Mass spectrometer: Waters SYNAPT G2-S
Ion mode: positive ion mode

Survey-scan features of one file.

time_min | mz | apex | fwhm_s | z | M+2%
25.42 | 754.330 | 4.2e2 | 5 | - | -
25.44 | 1158.776 | 5.0e2 | 7 | - | -
25.44 | 598.323 | 4.8e2 | 3 | 1 | -
25.45 | 770.304 | 6.5e2 | 7 | - | -
25.46 | 876.660 | 7.6e2 | 8 | - | -
25.47 | 284.331 | 6.2e2 | 15 | - | -
25.48 | 822.485 | 4.4e2 | 7 | - | -
25.48 | 510.436 | 5.1e2 | 4 | - | -
25.48 | 969.477 | 4.5e2 | 9 | - | -
25.48 | 528.387 | 8.9e2 | 3 | - | -
25.48 | 870.303 | 7.1e2 | 8 | - | -
25.48 | 762.388 | 5.9e2 | 2 | - | -
25.48 | 632.254 | 5.7e2 | 3 | - | -
25.48 | 822.355 | 4.6e2 | 2 | - | -
25.50 | 831.269 | 8.5e2 | 2 | - | -
25.50 | 268.301 | 4.2e2 | 3 | - | -
25.51 | 843.587 | 6.1e2 | 1 | - | -
25.51 | 1159.275 | 6.1e2 | 3 | - | -
25.52 | 584.303 | 8.7e2 | 4 | - | -
25.52 | 892.407 | 4.4e2 | 3 | - | -
25.52 | 814.299 | 4.2e2 | 4 | 1 | -
25.52 | 744.585 | 5.4e2 | 6 | - | -
25.54 | 593.221 | 9.3e2 | 3 | - | -
25.54 | 1159.523 | 6.3e2 | 2 | - | -
25.54 | 333.004 | 6.1e2 | 1 | - | -
25.54 | 792.398 | 5.0e2 | 5 | - | -
25.54 | 332.943 | 4.6e2 | 2 | - | -
25.54 | 1159.258 | 4.3e2 | 1 | - | -
25.54 | 510.434 | 5.2e2 | 6 | - | -
25.55 | 802.554 | 5.0e2 | 8 | - | -
25.55 | 1158.013 | 4.5e2 | 2 | - | -
25.55 | 332.959 | 4.3e2 | 3 | - | -
25.55 | 811.336 | 7.9e2 | 9 | - | -
25.55 | 332.993 | 5.9e2 | 2 | - | -
25.55 | 332.304 | 4.5e2 | 5 | - | -
25.55 | 876.662 | 4.2e2 | 4 | - | -
25.57 | 538.257 | 9.1e2 | 2 | - | -
25.57 | 332.379 | 6.1e2 | 6 | - | -
25.57 | 332.974 | 4.5e2 | 7 | - | -
25.58 | 332.966 | 5.3e2 | 4 | - | -
25.58 | 549.319 | 4.3e2 | 16 | - | -
25.58 | 333.025 | 5.4e2 | 1 | - | -
25.58 | 515.537 | 5.3e2 | 24 | - | -
25.58 | 332.910 | 4.6e2 | 2 | - | -
25.59 | 1087.403 | 7.4e2 | 4 | - | -
25.59 | 832.633 | 5.7e2 | 10 | - | -
25.59 | 333.065 | 4.9e2 | 6 | - | -
25.59 | 333.044 | 4.8e2 | 11 | - | -
25.59 | 332.945 | 4.4e2 | 10 | - | -
25.60 | 332.914 | 5.5e2 | 5 | - | -
25.60 | 744.578 | 4.2e2 | 11 | - | -
25.60 | 577.249 | 6.3e2 | 5 | - | -
25.60 | 306.305 | 5.5e2 | 5 | - | -
25.60 | 219.174 | 4.5e2 | 16 | - | -
25.61 | 332.987 | 6.2e2 | 5 | - | -
25.61 | 870.290 | 4.5e2 | 6 | - | -
25.65 | 595.220 | 6.3e2 | 4 | 1 | -
25.67 | 268.299 | 7.2e2 | 10 | - | -
25.67 | 1047.385 | 5.8e2 | 5 | - | -
25.67 | 577.242 | 5.3e2 | 24 | - | -
25.67 | 788.616 | 4.5e2 | 10 | - | -
25.67 | 814.290 | 4.3e2 | 9 | - | -
25.69 | 801.551 | 1.0e3 | 14 | 1 | -
25.69 | 612.316 | 9.4e2 | 20 | - | -
25.69 | 770.295 | 7.5e2 | 10 | - | -
25.69 | 653.183 | 5.7e2 | 10 | - | -
25.69 | 641.327 | 4.2e2 | 8 | - | -
25.70 | 843.581 | 1.0e3 | 10 | - | -
25.70 | 910.335 | 7.4e2 | 4 | - | -
25.70 | 443.335 | 6.6e2 | 3 | - | -
25.70 | 870.302 | 6.3e2 | 10 | 1 | -
25.70 | 167.019 | 4.2e2 | 4 | - | -
25.73 | 792.401 | 6.5e2 | 3 | 1 | -
25.74 | 270.280 | 1.0e3 | 5 | 1 | -
25.74 | 716.328 | 5.2e2 | 3 | 1 | -
25.74 | 1027.450 | 4.7e2 | 4 | - | -
25.74 | 867.368 | 6.0e2 | 4 | - | -
25.74 | 750.370 | 5.5e2 | 9 | - | -
25.74 | 417.156 | 5.0e2 | 4 | - | -
25.74 | 731.356 | 4.8e2 | 16 | - | -
25.74 | 968.480 | 9.0e2 | 3 | - | -
25.75 | 926.449 | 8.0e2 | 7 | - | -
25.75 | 891.412 | 7.5e2 | 8 | - | -
25.75 | 832.637 | 7.0e2 | 1 | - | -
25.75 | 762.383 | 5.7e2 | 10 | - | -
25.75 | 339.159 | 5.5e2 | 1 | - | -
25.75 | 709.231 | 5.4e2 | 2 | - | -
25.75 | 852.367 | 4.4e2 | 3 | 1 | -
25.75 | 491.114 | 4.3e2 | 2 | - | -
25.75 | 514.534 | 9.0e2 | 10 | - | -
25.75 | 282.278 | 6.9e2 | 3 | - | -
25.75 | 594.215 | 5.1e2 | 4 | - | -
25.75 | 332.267 | 9.4e2 | 6 | - | -
25.75 | 889.230 | 4.4e2 | 3 | - | -
25.77 | 1046.388 | 6.4e2 | 3 | 1 | -
25.77 | 335.344 | 4.7e2 | 2 | - | -
25.77 | 294.010 | 4.5e2 | 4 | - | -
25.77 | 493.347 | 4.2e2 | 6 | - | -
25.77 | 788.606 | 7.5e2 | 20 | 1 | -
25.77 | 814.291 | 5.4e2 | 28 | - | -
25.77 | 1089.418 | 4.5e2 | 2 | - | -
25.77 | 967.476 | 1.0e3 | 9 | - | -
25.77 | 911.329 | 6.1e2 | 3 | - | -
25.79 | 371.185 | 9.4e2 | 14 | - | -
25.79 | 297.079 | 4.8e2 | 14 | - | -
25.79 | 306.306 | 6.3e2 | 6 | - | -
25.79 | 239.092 | 5.6e2 | 8 | - | -
25.79 | 195.029 | 4.9e2 | 2 | - | -
25.79 | 927.442 | 4.2e2 | 6 | - | -
25.80 | 811.333 | 8.5e2 | 9 | - | -
25.80 | 214.254 | 4.8e2 | 3 | - | -
25.81 | 413.138 | 4.8e2 | 3 | - | -
25.81 | 771.298 | 7.3e2 | 9 | - | -
25.81 | 811.343 | 4.7e2 | 5 | - | -
25.83 | 878.377 | 4.4e2 | 16 | - | -
25.83 | 241.180 | 1.0e3 | 5 | 1 | -
25.83 | 332.266 | 8.4e2 | 2 | 1 | -
25.83 | 867.374 | 5.0e2 | 2 | - | -
25.84 | 1028.443 | 7.7e2 | 21 | - | -
25.84 | 716.551 | 6.4e2 | 8 | - | -
25.84 | 818.410 | 5.2e2 | 12 | - | -
25.84 | 185.118 | 4.7e2 | 5 | - | -
25.84 | 345.973 | 4.4e2 | 7 | - | -
25.84 | 315.252 | 8.5e2 | 4 | - | -
25.85 | 652.185 | 7.6e2 | 24 | - | -
25.85 | 852.358 | 5.6e2 | 6 | - | -
25.85 | 185.116 | 4.6e2 | 7 | - | -
25.91 | 672.525 | 6.8e2 | 8 | - | -
25.91 | 214.253 | 4.8e2 | 35 | - | -
25.93 | 762.390 | 5.8e2 | 2 | - | -
25.93 | 928.451 | 5.7e2 | 10 | - | -
25.94 | 171.138 | 6.0e2 | 4 | - | -
25.94 | 1029.440 | 4.5e2 | 19 | - | -
25.94 | 640.332 | 6.8e2 | 3 | - | -
25.94 | 417.153 | 4.6e2 | 7 | - | -
25.96 | 336.289 | 6.4e2 | 2 | - | -
25.96 | 642.329 | 6.2e2 | 19 | - | -
25.96 | 641.333 | 6.2e2 | 18 | - | -
25.96 | 371.185 | 9.5e2 | 33 | - | -
25.96 | 811.341 | 8.7e2 | 4 | - | -
25.96 | 831.253 | 6.0e2 | 4 | - | -
25.96 | 654.338 | 5.8e2 | 8 | - | -
25.96 | 350.254 | 5.2e2 | 21 | - | -
25.96 | 760.576 | 5.0e2 | 9 | - | -
25.96 | 549.319 | 4.3e2 | 10 | - | -
25.97 | 890.677 | 5.1e2 | 11 | - | -
25.97 | 832.430 | 4.8e2 | 10 | - | -
25.97 | 253.018 | 4.4e2 | 15 | - | -
25.97 | 887.313 | 4.2e2 | 8 | - | -
25.98 | 241.272 | 6.4e2 | 6 | - | -
25.98 | 595.219 | 6.0e2 | 4 | 1 | -
26.00 | 1046.382 | 9.8e2 | 15 | - | -
26.00 | 813.295 | 7.0e2 | 4 | - | -
26.01 | 870.300 | 8.4e2 | 5 | - | -
26.01 | 315.051 | 7.8e2 | 3 | - | -
26.01 | 1090.411 | 5.4e2 | 13 | - | -
26.01 | 754.322 | 5.1e2 | 5 | - | -
26.01 | 436.148 | 4.3e2 | 4 | - | -
26.01 | 1185.512 | 7.4e2 | 2 | - | -
26.01 | 775.304 | 6.5e2 | 4 | - | -
26.01 | 792.384 | 4.9e2 | 4 | - | -
26.03 | 306.306 | 7.4e2 | 28 | - | -
26.03 | 1028.454 | 6.6e2 | 2 | - | -
26.03 | 1179.527 | 8.8e2 | 7 | - | -
26.03 | 1089.418 | 8.6e2 | 1 | 1 | -
26.04 | 552.276 | 8.9e2 | 15 | - | -
26.04 | 279.093 | 8.0e2 | 4 | - | -
26.04 | 754.325 | 5.8e2 | 11 | - | -
26.04 | 771.301 | 5.7e2 | 9 | - | -
26.04 | 653.186 | 4.8e2 | 15 | - | -
26.04 | 819.412 | 4.8e2 | 5 | - | -
26.05 | 792.397 | 9.6e2 | 33 | 1 | -
26.05 | 852.364 | 7.9e2 | 10 | - | -
26.05 | 716.551 | 7.6e2 | 11 | - | -
26.05 | 1181.026 | 6.9e2 | 7 | - | -
26.05 | 969.477 | 6.6e2 | 15 | - | -
26.05 | 775.296 | 6.2e2 | 16 | 1 | -
26.05 | 963.735 | 5.2e2 | 11 | - | -
26.05 | 928.449 | 5.1e2 | 7 | - | -
26.10 | 496.418 | 9.9e2 | 9 | 1 | -
26.10 | 435.147 | 9.2e2 | 14 | 1 | -
26.10 | 493.351 | 8.9e2 | 7 | 1 | 32
26.10 | 88.076 | 7.5e2 | 9 | - | -
26.10 | 846.650 | 6.8e2 | 10 | 1 | -
26.10 | 397.163 | 6.6e2 | 11 | - | -
26.10 | 641.331 | 5.7e2 | 17 | - | -
26.10 | 313.074 | 4.2e2 | 21 | - | -
26.15 | 1024.502 | 6.8e2 | 5 | - | -
26.15 | 529.390 | 5.9e2 | 18 | 1 | -
26.15 | 359.168 | 4.3e2 | 14 | - | -
26.16 | 870.306 | 8.5e2 | 23 | - | -
26.16 | 936.677 | 4.9e2 | 6 | - | -
26.16 | 879.379 | 4.5e2 | 12 | - | -
26.18 | 593.241 | 4.2e2 | 9 | - | -
26.19 | 892.419 | 6.9e2 | 11 | - | -
26.19 | 822.349 | 4.4e2 | 3 | 1 | -
26.19 | 811.342 | 7.9e2 | 4 | - | -
26.19 | 928.452 | 6.5e2 | 11 | - | -
26.19 | 889.229 | 5.0e2 | 3 | - | -
26.19 | 750.368 | 9.2e2 | 1 | - | -
